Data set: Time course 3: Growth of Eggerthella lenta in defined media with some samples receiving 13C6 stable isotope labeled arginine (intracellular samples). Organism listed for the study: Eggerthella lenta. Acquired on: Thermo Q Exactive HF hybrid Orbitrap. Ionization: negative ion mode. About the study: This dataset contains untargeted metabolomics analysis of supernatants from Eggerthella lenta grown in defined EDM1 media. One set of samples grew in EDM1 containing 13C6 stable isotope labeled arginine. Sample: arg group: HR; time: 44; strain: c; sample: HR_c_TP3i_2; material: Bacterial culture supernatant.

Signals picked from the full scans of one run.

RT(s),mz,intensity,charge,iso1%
168,84.0091,3.3e4,-,-
168,103.0246,3.1e4,-,-
168,195.0115,2.4e4,-,-
168,150.0263,2.2e4,-,-
168,106.0165,1.8e4,-,-
168,175.0205,1.6e4,-,-
168,143.9327,1.6e4,-,-
168,136.8946,1.4e4,-,-
168,206.0131,1.3e4,-,-
168,194.0305,1.3e4,-,-
168,61.0102,8.4e4,-,-
168,160.9356,8.3e4,-,-
168,258.9160,5.5e4,-,-
168,179.0145,5.1e4,-,-
168,238.9125,2.7e4,-,-
168,176.0229,2.6e4,-,-
168,174.0595,2.5e4,-,-
168,161.0071,2.1e4,-,-
168,152.0008,2.1e4,-,-
168,168.0128,1.9e4,-,-
168,174.0242,1.8e4,-,-
168,218.0136,1.8e4,-,-
168,203.0159,1.6e4,-,-
168,130.0172,1.6e4,-,-
168,202.0018,1.3e4,-,-
169,203.0214,8.1e4,-,-
169,249.0212,4.7e4,-,-
169,248.0247,4.7e4,-,-
169,158.0121,4.6e4,-,-
169,196.0079,4.4e4,-,-
169,247.0051,3.6e4,-,-
169,159.9392,2.2e4,-,-
169,221.0261,2.2e4,-,-
169,131.0194,2.1e4,-,-
169,219.0101,1.9e4,-,-
169,164.9839,1.7e4,-,-
169,157.0158,1.6e4,-,-
169,326.8303,1.4e4,-,-
169,212.0635,1.3e4,-,-
170,133.9918,3.3e4,-,-
170,195.0269,1.4e4,-,-
170,157.0506,1.3e4,-,-
171,177.0190,3.2e4,-,-
171,207.8369,3.0e4,-,-
171,117.0001,2.7e4,-,-
172,247.0284,1.9e4,-,-
172,202.0193,1.5e4,-,-
172,211.9147,1.4e4,-,-
173,104.0209,1.7e5,-,-
173,134.0143,1.0e5,-,-
173,140.9861,5.3e4,-,-
173,87.0088,3.5e4,-,-
173,220.0299,2.4e4,-,-
173,131.0136,2.0e4,-,-
173,246.0087,1.9e4,-,-
173,159.0663,1.4e4,-,-
173,115.0208,1.3e4,-,-
174,150.0239,1.6e4,-,-
174,403.8320,1.5e4,-,-
174,184.9931,1.4e4,-,-
175,178.0510,1.6e4,-,-
178,263.8525,2.7e4,-,-
178,112.9907,1.7e4,-,-
178,212.0868,1.3e4,-,-
179,192.9327,1.6e4,-,-
179,185.0093,1.5e4,-,-
180,136.9914,1.4e4,-,-
180,212.0634,1.3e4,-,-
182,146.9414,1.9e4,-,-
183,190.0544,8.8e4,-,-
184,202.9981,3.2e4,-,-
184,205.8398,3.4e4,-,-
186,61.9793,4.7e4,-,-
187,132.0157,5.0e4,-,-
187,148.0616,2.5e4,-,-
190,212.0184,2.3e4,-,-
190,191.0562,2.4e4,-,-
190,190.8798,2.2e4,-,-
191,165.8946,1.5e4,-,-
192,140.9861,4.9e4,-,-
192,212.0050,1.5e4,-,-
193,132.0156,2.9e4,-,-
194,112.9637,3.4e4,-,-
194,146.9059,1.7e4,-,-
194,212.0860,1.3e4,-,-
195,113.0086,2.9e4,-,-
195,112.9903,1.8e4,-,-
197,190.9790,1.8e4,-,-
197,294.8967,1.5e4,-,-
198,246.9278,1.4e4,-,-
199,218.1035,9.5e4,1,14
199,281.0992,1.9e4,-,-
200,143.0350,1.7e4,-,-
201,171.0430,7.2e4,-,-
201,68.0142,3.7e4,-,-
201,165.0226,3.5e4,-,-
201,173.0401,2.2e4,-,-
201,124.9550,1.8e4,-,-
201,112.9809,1.5e4,-,-
201,249.0594,1.3e4,-,-
202,163.8974,4.3e4,-,-
202,198.0620,2.0e4,-,-
202,231.8701,1.5e4,-,-
203,140.9861,5.8e4,-,-
203,212.1315,2.4e4,-,-
203,231.9952,1.8e4,-,-
203,214.9369,1.4e4,-,-
203,187.9079,1.4e4,-,-
203,327.8595,1.3e4,-,-
203,357.2221,1.9e4,-,-
203,168.0666,1.6e4,-,-
206,91.0003,1.7e4,-,-
206,212.0635,1.3e4,-,-
206,93.0459,1.2e5,-,-
206,133.0507,4.9e4,-,-
206,388.8419,2.6e4,-,-
206,173.0456,1.7e4,-,-
206,234.9344,1.6e4,-,-
207,212.1340,2.1e4,-,-
209,173.9262,1.9e5,-,-
209,142.9290,1.7e4,-,-
209,270.9430,1.5e4,-,-
212,112.9876,2.8e4,-,-
212,321.9039,1.4e4,-,-
212,212.0200,2.1e4,-,-
212,102.9569,1.5e4,-,-
213,317.8305,4.5e4,-,-
213,161.9137,1.8e4,-,-
213,214.8243,1.5e4,-,-
213,146.9060,1.4e4,-,-
214,99.9258,6.3e4,-,-
214,316.9094,2.9e4,-,-
214,174.9263,2.4e4,-,-
214,177.9032,2.0e4,-,-
214,146.9717,1.8e4,-,-
214,223.9086,1.6e4,-,-
214,119.9075,1.4e4,-,-
215,68.9958,2.0e5,-,-
215,89.0053,8.6e4,-,-
215,325.8623,2.7e4,-,-
215,299.8664,2.1e4,-,-
215,217.8780,1.3e4,-,-
215,221.8425,3.0e4,-,-
215,196.8533,1.5e4,-,-
216,134.8947,3.0e4,-,-
217,335.8913,3.1e4,-,-
218,91.0191,4.7e4,-,-
219,128.0093,1.7e4,-,-
219,213.8794,1.6e4,-,-
219,101.9809,1.3e4,-,-
220,135.0107,8.2e4,-,-
220,229.0388,2.4e4,-,-
220,190.8818,1.9e4,-,-
220,169.0507,1.6e4,-,-
220,357.8807,1.4e4,-,-
220,153.8686,1.3e4,-,-
222,128.0102,5.8e4,-,-
222,214.9380,1.3e4,-,-
223,99.0088,7.4e4,-,-
223,61.9974,4.3e4,-,-
223,113.0080,3.4e4,-,-
223,258.8192,1.9e4,-,-
223,231.9976,1.7e4,-,-
224,119.0235,2.7e4,-,-
224,167.8368,1.6e4,-,-
225,116.9955,6.6e4,-,-
225,112.9880,3.7e4,-,-
225,117.0232,2.7e4,-,-
225,253.8270,1.8e4,-,-
225,364.8742,1.5e4,-,-
225,212.0871,1.3e4,-,-
225,117.0425,6.5e4,-,-
225,235.9194,2.7e4,-,-
225,199.9420,2.6e4,-,-
225,117.0144,2.3e4,-,-
225,169.8341,2.2e4,-,-
225,174.9780,1.4e4,-,-
225,237.9158,1.3e4,-,-
226,206.9154,9.2e4,-,-
226,241.8846,4.5e4,-,-
226,282.8413,4.1e4,-,-
226,161.0264,3.5e4,-,-
226,208.9123,3.3e4,-,-
226,296.9301,2.0e4,-,-
226,245.9475,1.5e4,-,-
226,194.8557,1.5e4,-,-
226,301.8958,1.5e4,-,-
226,237.9305,1.3e4,-,-
227,216.9442,1.5e5,-,-
227,73.0295,1.3e5,-,-
227,99.0089,9.5e4,-,-
227,233.9356,8.3e4,-,-
227,201.9971,8.0e4,-,-
227,257.9476,5.4e4,-,-
227,279.8579,4.0e4,-,-
227,277.8610,3.3e4,-,-
227,185.0069,3.1e4,-,-
227,257.0281,2.8e4,-,-
227,224.8272,2.7e4,-,-
227,243.8814,2.6e4,-,-
